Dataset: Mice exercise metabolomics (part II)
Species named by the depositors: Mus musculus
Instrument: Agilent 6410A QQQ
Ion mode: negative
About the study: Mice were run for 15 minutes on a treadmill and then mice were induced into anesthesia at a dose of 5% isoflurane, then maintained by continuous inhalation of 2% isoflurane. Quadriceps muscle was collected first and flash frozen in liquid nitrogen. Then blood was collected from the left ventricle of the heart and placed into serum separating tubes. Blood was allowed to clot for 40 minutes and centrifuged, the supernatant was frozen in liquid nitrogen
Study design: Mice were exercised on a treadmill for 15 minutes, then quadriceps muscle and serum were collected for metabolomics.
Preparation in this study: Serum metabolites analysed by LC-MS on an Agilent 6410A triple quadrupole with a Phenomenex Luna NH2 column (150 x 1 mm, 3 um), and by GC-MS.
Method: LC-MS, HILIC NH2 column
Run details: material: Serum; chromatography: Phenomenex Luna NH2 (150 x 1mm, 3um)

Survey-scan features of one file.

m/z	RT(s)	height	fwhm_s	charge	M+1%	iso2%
263.058	748	8.9e2	6	-	-	-
211.936	748	8.4e2	15	-	-	-
174.832	748	8.3e2	16	-	-	-
209.935	749	1.8e3	6	-	-	-
327.020	749	1.2e3	14	-	-	-
173.958	749	8.0e2	6	-	-	-
255.823	749	6.7e2	34	-	-	-
195.031	750	1.1e3	13	-	-	-
201.803	750	6.8e2	14	-	-	-
193.058	751	1.2e3	9	-	-	-
513.295	751	6.9e2	97	-	-	-
174.955	752	1.4e3	20	-	-	-
470.256	752	1.0e3	71	-	-	-
332.916	752	7.1e2	6	-	-	-
339.035	753	1.8e3	190	-	-	-
170.835	753	1.3e3	25	-	-	-
276.051	753	1.1e3	36	-	-	-
285.099	753	1.0e3	11	-	-	-
235.183	753	8.0e2	23	-	-	-
129.093	754	8.1e2	52	-	-	-
290.911	754	7.6e2	20	-	-	-
489.279	754	7.5e2	21	-	-	-
193.053	755	1.1e3	8	-	-	-
250.982	756	1.5e3	17	-	-	-
211.933	756	1.0e3	29	-	-	-
173.959	756	8.5e2	8	-	-	-
132.870	756	8.5e2	43	-	-	-
209.064	756	7.9e2	8	-	-	-
92.929	756	7.5e2	41	-	-	-
177.032	756	7.0e2	10	-	-	-
284.266	757	6.6e2	11	-	-	-
258.921	758	2.1e3	16	-	-	-
209.934	758	1.9e3	6	-	-	-
230.987	758	7.6e2	17	-	-	-
347.090	758	7.3e2	6	-	-	-
487.284	759	1.3e3	69	-	-	-
292.890	759	1.2e3	13	-	-	-
290.904	759	7.6e2	8	-	-	-
164.837	760	8.6e2	17	-	-	-
209.937	762	1.8e3	18	-	-	-
195.035	762	1.3e3	47	-	-	-
176.047	762	1.2e3	23	-	-	-
212.931	762	9.6e2	12	-	-	-
501.263	762	7.8e2	37	-	-	-
417.078	763	7.2e2	13	-	-	-
277.054	764	6.9e2	36	-	-	-
174.837	764	6.7e2	7	-	-	-
287.916	765	2.0e3	7	-	-	-
983.001	765	1.1e3	22	-	-	-
310.906	766	8.9e2	7	-	-	-
263.056	767	1.1e3	62	-	-	-
501.271	767	6.6e2	8	-	-	-
159.846	768	1.3e3	33	-	-	-
288.069	768	9.7e2	12	-	-	-
366.885	768	7.4e2	16	-	-	-
316.065	769	9.5e2	21	-	-	-
164.839	769	7.9e2	8	-	-	-
489.275	770	8.7e2	9	-	-	-
290.907	770	7.7e2	9	-	-	-
327.017	771	1.1e3	6	-	-	-
174.832	771	1.0e3	11	-	-	-
256.237	771	8.5e2	8	-	-	-
174.954	772	1.3e3	8	-	-	-
171.139	772	1.2e3	44	-	-	-
347.093	772	9.3e2	17	-	-	-
208.071	772	8.1e2	41	-	-	-
235.180	772	7.7e2	4	-	-	-
330.923	773	1.3e3	38	-	-	-
252.980	773	7.7e2	4	-	-	-
199.172	774	7.8e2	28	-	-	-
292.894	775	1.3e3	16	-	-	-
274.055	776	1.9e3	9	-	-	-
168.838	776	1.0e3	84	-	-	-
261.061	777	1.8e3	8	1	26	-
129.096	777	7.4e2	10	-	-	-
270.938	777	7.3e2	7	-	-	-
161.845	778	1.2e3	13	-	-	-
635.358	778	8.6e2	66	-	-	-
172.833	779	1.2e3	19	-	-	-
115.076	779	1.1e3	17	-	-	-
339.036	780	1.8e3	131	-	-	-
174.955	780	1.5e3	4	-	-	-
256.237	780	9.7e2	6	-	-	-
173.958	780	9.2e2	26	-	-	-
330.084	780	8.4e2	15	-	-	-
271.160	780	8.2e2	28	-	-	-
290.907	781	9.2e2	12	-	-	-
334.146	781	6.6e2	20	-	-	-
141.017	782	1.8e3	10	-	-	-
341.031	782	8.3e2	50	-	-	-
347.090	782	6.9e2	7	-	-	-
143.110	783	1.6e3	109	-	-	-
195.905	784	8.5e2	31	-	-	-
276.049	784	8.1e2	12	-	-	-
285.100	785	1.1e3	22	-	-	-
121.031	785	8.6e2	46	-	-	-
250.983	786	1.3e3	22	-	-	-
176.047	786	1.3e3	20	-	-	-
331.108	787	1.1e3	16	-	-	-
503.276	787	9.6e2	76	-	-	-
